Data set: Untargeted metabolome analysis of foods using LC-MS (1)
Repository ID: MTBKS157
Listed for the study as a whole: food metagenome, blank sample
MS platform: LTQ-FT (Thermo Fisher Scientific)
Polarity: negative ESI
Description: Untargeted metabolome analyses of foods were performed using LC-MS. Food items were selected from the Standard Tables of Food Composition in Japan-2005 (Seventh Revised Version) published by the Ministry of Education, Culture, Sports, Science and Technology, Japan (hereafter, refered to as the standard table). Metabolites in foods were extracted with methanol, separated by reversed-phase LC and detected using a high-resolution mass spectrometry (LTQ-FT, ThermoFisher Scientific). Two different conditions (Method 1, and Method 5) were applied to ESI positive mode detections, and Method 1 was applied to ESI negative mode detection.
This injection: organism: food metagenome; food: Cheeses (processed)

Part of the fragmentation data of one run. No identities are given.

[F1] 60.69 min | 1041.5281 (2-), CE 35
Peak m/z	Relative
373.2945	4.9
374.2630	9.9
654.1402	3.9
694.7049	4.2
703.5615	100.0
761.0593	3.9
853.8713	6.8
873.9713	6.2
883.2404	14.8
903.6527	7.6
917.7908	4.6
959.0776	7.8
1010.5327	12.1
1023.6747	6.3
1407.6051	7.2
1690.8331	11.7
1691.8524	4.5
1707.8287	17.3

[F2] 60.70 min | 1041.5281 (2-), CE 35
Peak m/z	Relative
374.2001	13.1
694.6519	9.2
703.3859	64.6
704.0983	100.0
761.2760	8.2
874.2393	5.5
883.2701	16.8
903.8792	7.8
917.9734	7.0
959.2047	9.9
1010.8912	17.4
1024.1167	8.9
1032.6987	11.9
1690.6624	8.3
1691.7599	13.0
1707.8053	10.7
1708.8157	10.8
1709.8440	5.5

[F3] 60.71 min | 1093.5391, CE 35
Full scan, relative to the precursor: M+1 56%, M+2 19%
Peak m/z	Relative
911.3059	2.1
1050.5219	40.4
1058.5238	5.3
1076.4607	100.0

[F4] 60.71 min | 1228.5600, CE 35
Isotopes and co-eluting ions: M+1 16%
Peak m/z	Relative
1053.5953	3.0
1123.6074	3.6
1145.5061	2.5
1146.6606	4.4
1147.5205	26.0
1148.6208	8.1
1209.4796	100.0
1210.4436	21.3

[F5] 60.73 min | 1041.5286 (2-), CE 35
Peak m/z	Relative
374.2273	7.1
672.5735	3.5
694.5359	4.3
703.5394	100.0
761.0038	3.4
853.4171	4.0
882.9846	8.9
883.6302	5.8
917.7029	4.6
918.6366	5.5
937.0895	3.8
959.1752	5.8
1010.7532	16.7
1407.6031	6.2
1593.6953	4.0
1690.7330	12.6
1707.7538	12.5
1900.2252	4.3

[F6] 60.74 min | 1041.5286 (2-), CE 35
Peak m/z	Relative
374.1636	11.4
694.6877	5.6
703.6937	100.0
704.5107	15.0
761.7042	5.0
883.3339	11.6
903.9183	4.2
918.5662	5.1
959.4044	7.7
1010.9402	11.1
1011.6921	6.8
1024.0964	5.3
1032.7837	10.6
1690.6696	7.9
1691.6674	7.1
1707.8248	5.9
1708.8542	9.5
1709.8026	4.3

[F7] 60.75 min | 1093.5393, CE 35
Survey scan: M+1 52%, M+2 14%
Peak m/z	Relative
1050.5833	39.5
1058.4336	7.7
1076.4657	100.0

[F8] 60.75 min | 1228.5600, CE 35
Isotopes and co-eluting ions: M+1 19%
Peak m/z	Relative
1052.4611	2.2
1053.5146	2.5
1123.5615	3.5
1146.9486	8.8
1147.6267	29.2
1148.6501	7.0
1188.2168	2.4
1209.4453	100.0
1210.4727	26.1

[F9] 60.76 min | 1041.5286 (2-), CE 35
Peak m/z	Relative
374.2808	10.7
694.7189	6.2
703.8034	100.0
704.5778	47.3
761.9778	6.7
874.3275	7.7
884.1178	8.3
918.8677	8.1
960.1897	10.7
1011.2643	17.1
1012.0195	7.4
1032.8896	12.7
1033.6387	6.1
1408.6221	5.9
1691.6840	10.2
1692.7882	14.9
1708.8806	6.3
1709.8917	11.9

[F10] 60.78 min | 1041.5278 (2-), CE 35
Peak m/z	Relative
374.2490	12.7
703.8459	100.0
704.5726	52.1
855.1509	4.6
883.6763	12.2
918.6075	6.8
919.4418	7.1
937.8101	5.2
959.3917	4.5
960.1451	7.7
1011.4514	16.9
1024.3989	5.6
1033.1604	15.2
1408.7257	5.2
1691.7499	10.1
1692.7136	9.2
1708.8201	8.0
1709.8484	9.5

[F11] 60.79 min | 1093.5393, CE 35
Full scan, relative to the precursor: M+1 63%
Peak m/z	Relative
1050.5452	36.8
1058.4011	3.7
1076.5519	100.0

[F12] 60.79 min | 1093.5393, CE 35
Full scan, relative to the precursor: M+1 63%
Peak m/z	Relative
489.4151	2.7
911.2230	3.3
1050.5310	31.4
1051.5997	53.7
1058.4937	3.7
1059.5099	7.2
1075.9119	8.8
1076.6428	71.9
1077.6327	100.0
